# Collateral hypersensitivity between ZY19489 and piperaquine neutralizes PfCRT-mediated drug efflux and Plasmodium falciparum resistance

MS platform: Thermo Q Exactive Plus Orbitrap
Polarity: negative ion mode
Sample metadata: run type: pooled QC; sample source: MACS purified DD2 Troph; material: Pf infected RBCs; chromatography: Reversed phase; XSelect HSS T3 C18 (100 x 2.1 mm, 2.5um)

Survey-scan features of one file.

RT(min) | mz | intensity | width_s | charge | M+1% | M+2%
19.82 | 394.216 | 1.2e5 | 5 | - | - | -
19.82 | 404.263 | 8.9e4 | 13 | - | - | -
19.82 | 507.344 | 8.1e4 | 3 | - | - | -
19.82 | 357.192 | 8.1e4 | 3 | - | - | -
19.82 | 306.185 | 7.1e4 | 8 | - | - | -
19.83 | 275.187 | 6.6e5 | 6 | 1 | 16 | -
19.83 | 431.313 | 1.5e5 | 18 | - | - | -
19.83 | 265.145 | 1.4e5 | 5 | - | - | -
19.83 | 426.298 | 7.7e4 | 6 | - | - | -
19.84 | 251.153 | 6.4e5 | 5 | 1 | 15 | -
19.84 | 330.185 | 4.9e5 | 5 | 1 | 22 | 33
19.84 | 464.302 | 4.8e5 | 5 | 1 | 26 | -
19.84 | 384.240 | 3.4e5 | 7 | 1 | 19 | -
19.84 | 362.282 | 2.9e5 | 5 | 1 | 20 | -
19.84 | 365.197 | 2.5e5 | 5 | - | - | -
19.84 | 390.230 | 2.0e5 | 22 | - | - | -
19.84 | 467.266 | 1.8e5 | 5 | - | - | -
19.84 | 389.245 | 1.7e5 | 9 | - | - | -
19.84 | 307.203 | 1.5e5 | 7 | - | - | -
19.84 | 276.197 | 1.1e5 | 8 | - | - | -
19.84 | 362.246 | 1.1e5 | 6 | - | - | -
19.84 | 317.245 | 1.0e5 | 4 | - | - | -
19.84 | 394.271 | 9.5e4 | 12 | - | - | -
19.84 | 407.269 | 9.3e4 | 11 | - | - | -
19.84 | 452.266 | 8.1e4 | 13 | - | - | -
19.84 | 448.271 | 7.8e4 | 11 | - | - | -
19.84 | 534.392 | 7.2e4 | 3 | - | - | -
19.84 | 438.250 | 7.0e4 | 7 | - | - | -
19.85 | 459.203 | 3.4e5 | 5 | - | - | -
19.85 | 449.174 | 2.3e5 | 5 | - | - | -
19.85 | 431.221 | 1.4e5 | 3 | - | - | -
19.85 | 429.334 | 1.1e5 | 16 | - | - | -
19.85 | 376.233 | 7.6e4 | 3 | - | - | -
19.86 | 440.339 | 1.0e5 | 2 | - | - | -
19.86 | 398.275 | 9.3e4 | 14 | - | - | -
19.87 | 621.522 | 5.3e5 | 5 | 1 | 36 | -
19.87 | 262.145 | 4.4e5 | 4 | - | - | -
19.87 | 509.360 | 1.4e5 | 7 | - | - | -
19.87 | 722.558 | 1.2e5 | 2 | - | - | -
19.87 | 255.197 | 1.2e5 | 9 | - | - | -
19.87 | 304.169 | 1.1e5 | 3 | - | - | -
19.87 | 463.282 | 1.1e5 | 68 | - | - | -
19.87 | 307.156 | 9.9e4 | 4 | - | - | -
19.87 | 596.538 | 9.4e4 | 2 | - | - | -
19.87 | 285.227 | 9.4e4 | 6 | - | - | -
19.87 | 388.251 | 9.0e4 | 5 | - | - | -
19.87 | 443.386 | 9.0e4 | 3 | - | - | -
19.87 | 497.324 | 8.8e4 | 7 | - | - | -
19.87 | 626.549 | 7.4e4 | 2 | - | - | -
19.87 | 475.318 | 7.1e4 | 4 | - | - | -
19.88 | 330.229 | 6.6e5 | 17 | 1 | 18 | -
19.88 | 431.335 | 5.1e5 | 5 | 1 | 16 | 42
19.88 | 408.310 | 5.0e5 | 5 | 1 | 23 | -
19.88 | 290.177 | 3.4e5 | 14 | - | - | -
19.88 | 607.507 | 1.8e5 | 7 | - | - | -
19.88 | 611.539 | 1.7e5 | 4 | - | - | -
19.88 | 597.522 | 1.6e5 | 5 | - | - | -
19.88 | 510.228 | 1.5e5 | 4 | - | - | -
19.88 | 281.176 | 1.2e5 | 6 | - | - | -
19.88 | 373.227 | 1.1e5 | 5 | - | - | -
19.88 | 647.538 | 9.1e4 | 3 | - | - | -
19.88 | 650.476 | 8.3e4 | 8 | - | - | -
19.88 | 430.338 | 8.2e4 | 3 | - | - | -
19.88 | 680.596 | 8.0e4 | 3 | - | - | -
19.88 | 309.255 | 7.8e4 | 6 | - | - | -
19.88 | 254.140 | 7.7e4 | 18 | - | - | -
19.88 | 320.201 | 7.7e4 | 5 | - | - | -
19.88 | 431.256 | 7.4e4 | 14 | - | - | -
19.88 | 276.054 | 7.1e4 | 5 | - | - | -
19.88 | 459.328 | 7.0e4 | 2 | - | - | -
19.88 | 661.554 | 6.8e4 | 4 | - | - | -
19.88 | 277.145 | 6.2e5 | 5 | 1 | 19 | -
19.88 | 457.402 | 4.9e5 | 6 | 1 | 29 | -
19.88 | 653.621 | 3.5e5 | 4 | 1 | 46 | -
19.88 | 595.506 | 2.6e5 | 4 | - | - | -
19.88 | 422.295 | 1.9e5 | 5 | - | - | -
19.88 | 636.533 | 1.5e5 | 4 | - | - | -
19.88 | 405.271 | 1.3e5 | 5 | - | - | -
19.88 | 649.554 | 1.3e5 | 3 | - | - | -
19.88 | 392.317 | 1.2e5 | 10 | - | - | -
19.88 | 692.560 | 1.2e5 | 3 | - | - | -
19.88 | 321.255 | 1.1e5 | 16 | - | - | -
19.88 | 460.324 | 1.0e5 | 2 | - | - | -
19.88 | 433.357 | 1.0e5 | 5 | - | - | -
19.88 | 446.347 | 8.8e4 | 3 | - | - | -
19.88 | 350.175 | 8.0e4 | 4 | - | - | -
19.89 | 439.355 | 4.9e5 | 12 | 1 | 30 | -
19.89 | 403.274 | 4.3e5 | 5 | - | - | -
19.89 | 684.616 | 2.4e5 | 5 | 1 | 50 | -
19.89 | 430.293 | 1.6e5 | 5 | - | - | -
19.89 | 514.372 | 1.2e5 | 7 | - | - | -
19.89 | 419.256 | 1.2e5 | 56 | - | - | -
19.89 | 675.603 | 1.1e5 | 3 | - | - | -
19.89 | 283.203 | 9.9e4 | 15 | - | - | -
19.89 | 356.318 | 8.5e4 | 5 | - | - | -
19.89 | 386.328 | 7.5e4 | 4 | - | - | -
19.90 | 349.227 | 5.5e5 | 6 | - | - | -
19.90 | 265.181 | 4.5e5 | 5 | 1 | 20 | -
19.90 | 372.276 | 2.9e5 | 6 | - | - | -
19.90 | 346.203 | 2.7e5 | 7 | - | - | -
19.90 | 543.363 | 2.7e5 | 5 | - | - | -
19.90 | 515.368 | 2.4e5 | 9 | - | - | -
19.90 | 662.585 | 1.9e5 | 5 | 1 | 45 | -
19.90 | 329.209 | 1.5e5 | 5 | - | - | -
19.90 | 542.367 | 1.2e5 | 4 | - | - | -
19.90 | 311.187 | 1.1e5 | 5 | - | - | -
19.90 | 463.338 | 1.0e5 | 4 | - | - | -
19.90 | 627.533 | 1.0e5 | 3 | - | - | -
19.90 | 478.301 | 8.7e4 | 3 | - | - | -
19.90 | 277.192 | 8.2e4 | 17 | - | - | -
19.90 | 664.492 | 8.2e4 | 3 | - | - | -
19.90 | 496.413 | 7.5e4 | 6 | - | - | -
19.91 | 328.250 | 2.6e5 | 6 | - | - | -
19.91 | 389.319 | 6.9e4 | 4 | - | - | -
19.92 | 373.271 | 4.8e5 | 6 | - | - | -
19.92 | 487.301 | 4.1e5 | 5 | 1 | 23 | -
19.92 | 486.305 | 2.1e5 | 5 | - | - | -
19.92 | 351.224 | 1.9e5 | 5 | - | - | -
19.92 | 413.275 | 7.6e4 | 7 | - | - | -
19.93 | 421.272 | 4.8e5 | 7 | 1 | 26 | -
19.93 | 314.234 | 4.3e5 | 6 | - | - | -
19.93 | 557.491 | 3.4e5 | 4 | 1 | 29 | -
19.93 | 342.265 | 1.4e5 | 8 | - | - | -
19.93 | 579.473 | 1.1e5 | 3 | - | - | -
19.93 | 258.208 | 9.7e4 | 5 | - | - | -
19.93 | 251.166 | 8.9e4 | 9 | - | - | -
19.93 | 424.355 | 7.5e4 | 8 | - | - | -
19.93 | 375.251 | 7.5e4 | 3 | - | - | -
19.93 | 415.355 | 6.7e4 | 4 | - | - | -
19.94 | 485.397 | 4.5e5 | 4 | 1 | 29 | -
19.94 | 544.434 | 2.0e5 | 3 | - | - | -
19.94 | 250.182 | 1.8e5 | 8 | - | - | -
19.94 | 531.402 | 1.5e5 | 5 | - | - | -
19.94 | 499.412 | 9.2e4 | 6 | - | - | -
19.95 | 513.391 | 6.7e5 | 6 | 1 | 30 | -
19.95 | 503.407 | 6.2e5 | 3 | 1 | 25 | -
19.95 | 410.256 | 3.9e5 | 47 | 1 | 21 | -
19.95 | 350.217 | 3.3e5 | 5 | - | - | -
19.95 | 525.391 | 3.3e5 | 5 | 1 | 28 | -
19.95 | 291.198 | 2.6e5 | 5 | - | - | -
19.95 | 317.201 | 2.5e5 | 5 | - | - | -
19.95 | 581.418 | 2.4e5 | 5 | - | - | -
19.95 | 422.340 | 2.1e5 | 5 | - | - | -
19.95 | 584.465 | 2.0e5 | 5 | - | - | -
19.95 | 501.392 | 2.0e5 | 5 | - | - | -
19.95 | 326.165 | 2.0e5 | 5 | - | - | -
19.95 | 499.376 | 1.9e5 | 5 | - | - | -
19.95 | 389.303 | 1.6e5 | 5 | - | - | -
19.95 | 364.194 | 1.6e5 | 5 | - | - | -
19.95 | 459.345 | 1.6e5 | 5 | - | - | -
19.95 | 540.402 | 1.5e5 | 5 | - | - | -
19.95 | 583.434 | 1.5e5 | 5 | - | - | -
19.95 | 386.211 | 1.5e5 | 6 | - | - | -
19.95 | 582.450 | 1.5e5 | 6 | - | - | -
19.95 | 553.423 | 1.5e5 | 6 | - | - | -
19.95 | 494.397 | 1.4e5 | 6 | - | - | -
19.95 | 529.386 | 1.3e5 | 5 | - | - | -
19.95 | 363.197 | 1.3e5 | 3 | - | - | -
19.95 | 598.444 | 1.3e5 | 4 | - | - | -
19.95 | 542.418 | 1.2e5 | 3 | - | - | -
19.95 | 554.418 | 1.2e5 | 4 | - | - | -
19.95 | 540.439 | 1.1e5 | 3 | - | - | -
19.95 | 600.460 | 1.1e5 | 3 | - | - | -
19.95 | 562.452 | 9.8e4 | 4 | - | - | -
19.95 | 528.475 | 9.2e4 | 13 | - | - | -
19.95 | 580.434 | 9.1e4 | 5 | - | - | -
19.95 | 551.407 | 8.9e4 | 3 | - | - | -
19.95 | 459.288 | 8.1e4 | 18 | - | - | -
19.95 | 403.282 | 8.1e4 | 3 | - | - | -
19.95 | 443.350 | 8.0e4 | 21 | - | - | -
19.95 | 381.313 | 8.0e4 | 5 | - | - | -
19.95 | 510.392 | 8.0e4 | 5 | - | - | -
19.95 | 372.259 | 7.9e4 | 3 | - | - | -
19.95 | 408.200 | 7.9e4 | 2 | - | - | -
19.95 | 594.450 | 7.8e4 | 3 | - | - | -
19.95 | 610.445 | 7.6e4 | 2 | - | - | -
19.95 | 495.381 | 7.3e4 | 4 | - | - | -
19.95 | 319.216 | 7.3e4 | 3 | - | - | -
19.95 | 457.329 | 7.2e4 | 9 | - | - | -
19.95 | 319.198 | 7.2e4 | 2 | - | - | -
19.95 | 527.371 | 7.2e4 | 3 | - | - | -
19.95 | 545.381 | 6.8e4 | 3 | - | - | -
19.95 | 440.322 | 6.7e4 | 7 | - | - | -
19.96 | 512.407 | 6.7e5 | 3 | 1 | 28 | -
19.96 | 483.342 | 4.8e5 | 3 | 1 | 27 | -
19.96 | 401.258 | 3.9e5 | 6 | 1 | 26 | 34
19.96 | 390.266 | 3.7e5 | 9 | 1 | 19 | -
19.96 | 511.376 | 3.7e5 | 5 | 1 | 29 | -
19.96 | 514.423 | 3.5e5 | 4 | 1 | 26 | -
19.96 | 644.382 | 3.5e5 | 5 | 1 | 41 | -
19.96 | 365.282 | 3.2e5 | 7 | 1 | 26 | -
19.96 | 596.465 | 2.7e5 | 4 | - | - | -
19.96 | 334.209 | 2.6e5 | 5 | - | - | -
19.96 | 349.221 | 2.0e5 | 6 | - | - | -
19.96 | 515.407 | 1.8e5 | 7 | - | - | -
19.96 | 556.434 | 1.4e5 | 5 | - | - | -
19.96 | 624.460 | 1.1e5 | 3 | - | - | -
19.96 | 579.403 | 1.0e5 | 4 | - | - | -
19.96 | 568.433 | 9.9e4 | 4 | - | - | -
19.96 | 642.544 | 8.7e4 | 3 | - | - | -
19.96 | 694.575 | 8.4e4 | 3 | - | - | -
19.96 | 404.265 | 8.3e4 | 3 | - | - | -
19.96 | 407.204 | 8.2e4 | 3 | - | - | -
19.96 | 528.402 | 7.9e4 | 2 | - | - | -
19.96 | 480.381 | 7.8e4 | 3 | - | - | -
19.96 | 283.239 | 7.0e4 | 3 | - | - | -
19.98 | 471.362 | 1.0e5 | 5 | - | - | -
19.98 | 381.125 | 9.3e4 | 5 | - | - | -
19.99 | 279.245 | 5.4e5 | 5 | 1 | 21 | -
19.99 | 471.381 | 3.0e5 | 7 | 1 | 28 | -
19.99 | 483.381 | 1.9e5 | 6 | - | - | -
19.99 | 426.323 | 1.9e5 | 5 | - | - | -
19.99 | 586.481 | 1.3e5 | 5 | - | - | -
19.99 | 919.232 | 1.2e5 | 5 | - | - | -
19.99 | 307.156 | 1.1e5 | 5 | - | - | -
19.99 | 400.319 | 8.0e4 | 4 | - | - | -
20.00 | 487.412 | 5.5e5 | 3 | 1 | 27 | -
20.00 | 324.255 | 2.8e5 | 6 | - | - | -
20.00 | 428.277 | 1.2e5 | 5 | - | - | -
20.00 | 539.407 | 1.0e5 | 5 | - | - | -
20.00 | 316.229 | 9.9e4 | 9 | - | - | -
20.00 | 445.272 | 7.8e4 | 22 | - | - | -
20.00 | 398.311 | 7.5e4 | 5 | - | - | -
20.00 | 350.175 | 7.5e4 | 3 | - | - | -
20.00 | 394.308 | 7.3e4 | 6 | - | - | -
20.00 | 415.261 | 7.1e4 | 5 | - | - | -
20.01 | 565.423 | 5.8e5 | 7 | 1 | 33 | -
20.01 | 451.355 | 1.9e5 | 7 | - | - | -
20.01 | 567.439 | 1.8e5 | 7 | - | - | -
20.01 | 388.227 | 8.7e4 | 20 | - | - | -
20.01 | 306.172 | 7.2e4 | 8 | - | - | -
20.01 | 313.239 | 6.7e4 | 13 | - | - | -
20.02 | 292.205 | 3.0e5 | 4 | - | - | -
20.02 | 426.251 | 1.6e5 | 9 | - | - | -
20.02 | 385.234 | 9.4e4 | 6 | - | - | -
20.02 | 294.203 | 9.3e4 | 2 | - | - | -
20.02 | 407.270 | 8.4e4 | 3 | - | - | -
20.02 | 401.266 | 7.8e4 | 23 | - | - | -
20.02 | 341.281 | 7.5e4 | 3 | - | - | -
20.02 | 431.256 | 7.2e4 | 10 | - | - | -
20.02 | 377.259 | 6.9e4 | 3 | - | - | -
20.03 | 428.314 | 2.6e5 | 6 | - | - | -
20.03 | 302.234 | 2.4e5 | 5 | - | - | -
20.03 | 388.233 | 2.1e5 | 5 | - | - | -
20.03 | 616.363 | 1.8e5 | 3 | - | - | -
20.03 | 475.355 | 1.7e5 | 6 | - | - | -
20.03 | 419.329 | 1.6e5 | 26 | - | - | -
20.03 | 309.255 | 1.3e5 | 6 | - | - | -
20.03 | 346.239 | 1.1e5 | 31 | - | - | -
20.03 | 415.355 | 7.5e4 | 5 | - | - | -
20.03 | 363.238 | 7.3e4 | 6 | - | - | -
20.03 | 524.416 | 7.2e4 | 9 | - | - | -
20.03 | 661.554 | 7.0e4 | 3 | - | - | -
20.03 | 438.251 | 6.8e4 | 3 | - | - | -
20.04 | 370.216 | 6.0e5 | 5 | 1 | 28 | 35
20.04 | 285.219 | 4.2e5 | 5 | 1 | 18 | -
20.04 | 345.240 | 4.0e5 | 5 | - | - | -
20.04 | 369.313 | 2.6e5 | 7 | - | - | -
20.04 | 271.192 | 1.4e5 | 5 | - | - | -
20.04 | 431.313 | 1.1e5 | 11 | - | - | -
20.04 | 387.237 | 9.9e4 | 3 | - | - | -
20.04 | 283.192 | 9.4e4 | 14 | - | - | -
20.04 | 617.455 | 9.1e4 | 2 | - | - | -
20.04 | 455.277 | 9.1e4 | 10 | - | - | -
20.04 | 467.277 | 9.1e4 | 25 | - | - | -
20.04 | 388.251 | 8.0e4 | 15 | - | - | -
20.04 | 423.153 | 7.5e4 | 2 | - | - | -
20.04 | 441.262 | 7.4e4 | 5 | - | - | -
20.04 | 489.298 | 7.0e4 | 13 | - | - | -
20.04 | 258.208 | 6.8e4 | 3 | - | - | -
20.05 | 421.156 | 2.4e5 | 5 | - | - | -
20.05 | 431.185 | 2.4e5 | 5 | - | - | -
20.06 | 308.224 | 3.5e5 | 13 | 1 | 23 | -
20.06 | 523.412 | 2.3e5 | 11 | - | - | -
20.06 | 403.307 | 1.5e5 | 22 | - | - | -
20.06 | 288.197 | 8.2e4 | 3 | - | - | -
20.06 | 561.392 | 7.4e4 | 3 | - | - | -
20.06 | 305.049 | 7.0e4 | 8 | - | - | -
20.06 | 347.256 | 6.8e4 | 2 | - | - | -
20.07 | 318.208 | 2.5e5 | 9 | - | - | -
20.07 | 387.287 | 1.5e5 | 50 | - | - | -
20.07 | 402.286 | 8.1e4 | 10 | - | - | -
20.07 | 400.250 | 7.4e4 | 5 | - | - | -
20.07 | 424.308 | 7.4e4 | 9 | - | - | -
20.07 | 267.161 | 7.1e4 | 3 | - | - | -
20.07 | 276.197 | 7.0e4 | 2 | - | - | -
20.07 | 469.293 | 6.9e4 | 16 | - | - | -
20.08 | 308.200 | 6.0e5 | 5 | 1 | 15 | 31
20.08 | 479.386 | 4.7e5 | 6 | 1 | 32 | -
20.08 | 397.272 | 4.6e5 | 15 | 1 | 22 | -
20.08 | 437.303 | 3.6e5 | 55 | - | - | -
20.08 | 700.989 | 2.3e5 | 5 | - | - | -
20.08 | 365.318 | 2.0e5 | 5 | - | - | -
20.08 | 526.459 | 1.4e5 | 30 | - | - | -
20.08 | 414.229 | 1.1e5 | 5 | - | - | -
20.08 | 699.993 | 1.0e5 | 3 | - | - | -
20.08 | 386.235 | 8.4e4 | 5 | - | - | -
20.08 | 337.258 | 8.4e4 | 5 | - | - | -
20.08 | 411.360 | 8.2e4 | 10 | - | - | -
20.08 | 392.277 | 8.1e4 | 4 | - | - | -
20.08 | 433.321 | 7.1e4 | 3 | - | - | -
20.08 | 440.266 | 6.7e4 | 9 | - | - | -
20.08 | 392.245 | 6.3e5 | 9 | 1 | 22 | -
20.08 | 350.234 | 5.0e5 | 43 | - | - | -
20.08 | 372.232 | 4.6e5 | 7 | - | - | -
20.08 | 357.196 | 3.1e5 | 5 | - | - | -
20.08 | 379.261 | 3.0e5 | 29 | 1 | 23 | -
20.08 | 433.271 | 1.5e5 | 65 | - | - | -
20.08 | 455.423 | 1.0e5 | 11 | - | - | -
20.08 | 353.318 | 9.5e4 | 14 | - | - | -
20.08 | 375.243 | 8.8e4 | 18 | - | - | -
20.08 | 496.413 | 8.8e4 | 6 | - | - | -
20.08 | 447.324 | 8.8e4 | 5 | - | - | -
20.08 | 384.215 | 7.6e4 | 3 | - | - | -
20.08 | 385.344 | 7.0e4 | 5 | - | - | -
20.08 | 350.198 | 6.9e4 | 4 | - | - | -
20.09 | 387.243 | 4.5e5 | 6 | 1 | 17 | 27
20.09 | 330.208 | 3.5e5 | 6 | 1 | 19 | -
20.09 | 403.274 | 2.6e5 | 7 | - | - | -
20.09 | 439.282 | 1.7e5 | 43 | - | - | -
20.09 | 374.229 | 1.3e5 | 7 | - | - | -
20.09 | 414.261 | 1.2e5 | 6 | - | - | -
20.09 | 474.371 | 1.1e5 | 5 | - | - | -
20.09 | 359.193 | 9.2e4 | 3 | - | - | -
20.09 | 405.271 | 7.2e4 | 5 | - | - | -
20.10 | 383.329 | 2.7e5 | 6 | - | - | -
20.10 | 373.235 | 2.2e5 | 7 | - | - | -
20.10 | 307.203 | 1.1e5 | 8 | - | - | -
20.10 | 438.306 | 9.2e4 | 40 | - | - | -
20.10 | 394.279 | 8.6e4 | 14 | - | - | -
20.11 | 252.197 | 2.9e5 | 7 | - | - | -
20.11 | 440.322 | 7.1e4 | 14 | - | - | -
20.12 | 385.308 | 2.7e5 | 6 | 1 | 23 | -
20.12 | 477.298 | 1.2e5 | 67 | - | - | -
20.12 | 360.259 | 7.7e4 | 3 | - | - | -
20.12 | 472.413 | 6.8e4 | 8 | - | - | -
20.13 | 355.261 | 5.5e5 | 10 | 1 | 21 | -
20.13 | 288.218 | 3.0e5 | 6 | - | - | -
20.13 | 295.239 | 1.8e5 | 11 | - | - | -
20.13 | 358.316 | 1.1e5 | 6 | - | - | -
20.13 | 441.253 | 7.9e4 | 3 | - | - | -
20.14 | 297.219 | 6.5e5 | 9 | 1 | 17 | -
20.14 | 283.239 | 4.1e5 | 6 | 1 | 17 | -
20.14 | 370.261 | 3.4e5 | 22 | 1 | 21 | -
20.14 | 253.218 | 2.8e5 | 12 | - | - | -
20.14 | 356.281 | 1.7e5 | 7 | - | - | -
20.14 | 403.261 | 1.6e5 | 17 | - | - | -
20.14 | 429.326 | 1.4e5 | 6 | - | - | -
20.14 | 525.428 | 1.4e5 | 18 | - | - | -
20.14 | 422.340 | 1.3e5 | 7 | - | - | -
20.14 | 298.239 | 8.7e4 | 5 | - | - | -
20.14 | 331.240 | 7.5e4 | 4 | - | - | -
20.14 | 405.240 | 7.2e4 | 13 | - | - | -
20.14 | 430.301 | 7.1e4 | 7 | - | - | -
20.14 | 497.324 | 7.1e4 | 13 | - | - | -
20.14 | 427.246 | 6.7e4 | 6 | - | - | -
20.15 | 344.224 | 2.4e5 | 14 | - | - | -
20.15 | 359.212 | 2.2e5 | 5 | - | - | -
20.15 | 384.259 | 1.9e5 | 7 | - | - | -
20.15 | 327.218 | 1.0e5 | 4 | - | - | -
20.15 | 464.322 | 9.2e4 | 10 | - | - | -
20.15 | 434.292 | 7.5e4 | 6 | - | - | -
20.15 | 430.293 | 7.0e4 | 6 | - | - | -
20.16 | 319.216 | 1.3e5 | 6 | - | - | -
20.16 | 393.350 | 1.1e5 | 6 | - | - | -
20.17 | 919.232 | 2.7e5 | 6 | 1 | 52 | -
20.17 | 440.358 | 8.0e4 | 5 | - | - | -
20.18 | 408.276 | 4.8e5 | 7 | 1 | 25 | -
20.18 | 335.271 | 4.4e5 | 14 | 1 | 24 | -
20.18 | 250.145 | 3.4e5 | 10 | - | - | -
20.18 | 398.211 | 3.2e5 | 5 | 1 | 25 | 32
20.18 | 422.256 | 2.9e5 | 7 | - | - | -
20.18 | 322.203 | 2.5e5 | 14 | - | - | -
20.18 | 484.376 | 2.3e5 | 6 | - | - | -
20.18 | 391.261 | 2.1e5 | 29 | - | - | -
20.18 | 386.292 | 1.7e5 | 5 | - | - | -
20.18 | 429.334 | 1.6e5 | 41 | - | - | -
20.18 | 400.290 | 1.3e5 | 15 | - | - | -
20.18 | 527.444 | 9.6e4 | 9 | - | - | -
20.18 | 459.203 | 8.6e4 | 5 | - | - | -
20.18 | 390.262 | 8.6e4 | 2 | - | - | -
20.18 | 345.219 | 7.8e4 | 33 | - | - | -
20.19 | 302.234 | 5.8e5 | 5 | 1 | 16 | -
20.19 | 470.397 | 3.3e5 | 6 | 1 | 25 | -
20.19 | 441.298 | 2.7e5 | 12 | 1 | 25 | -
20.19 | 386.275 | 1.0e5 | 13 | - | - | -
20.19 | 396.234 | 9.0e4 | 3 | - | - | -
20.19 | 542.454 | 7.9e4 | 22 | - | - | -
20.19 | 269.249 | 7.8e4 | 23 | - | - | -
20.19 | 293.143 | 7.7e4 | 3 | - | - | -
20.19 | 441.407 | 7.4e4 | 6 | - | - | -
20.19 | 329.223 | 7.2e4 | 3 | - | - | -
20.20 | 299.190 | 6.0e5 | 5 | 1 | 17 | 34
20.20 | 357.240 | 5.7e5 | 6 | 1 | 21 | -
20.20 | 527.434 | 3.5e5 | 3 | 1 | 41 | -
20.20 | 418.293 | 1.8e5 | 6 | - | - | -
20.20 | 469.438 | 1.2e5 | 21 | - | - | -
20.20 | 397.230 | 1.1e5 | 3 | - | - | -
20.20 | 326.209 | 9.9e4 | 3 | - | - | -
20.20 | 333.196 | 9.5e4 | 4 | - | - | -
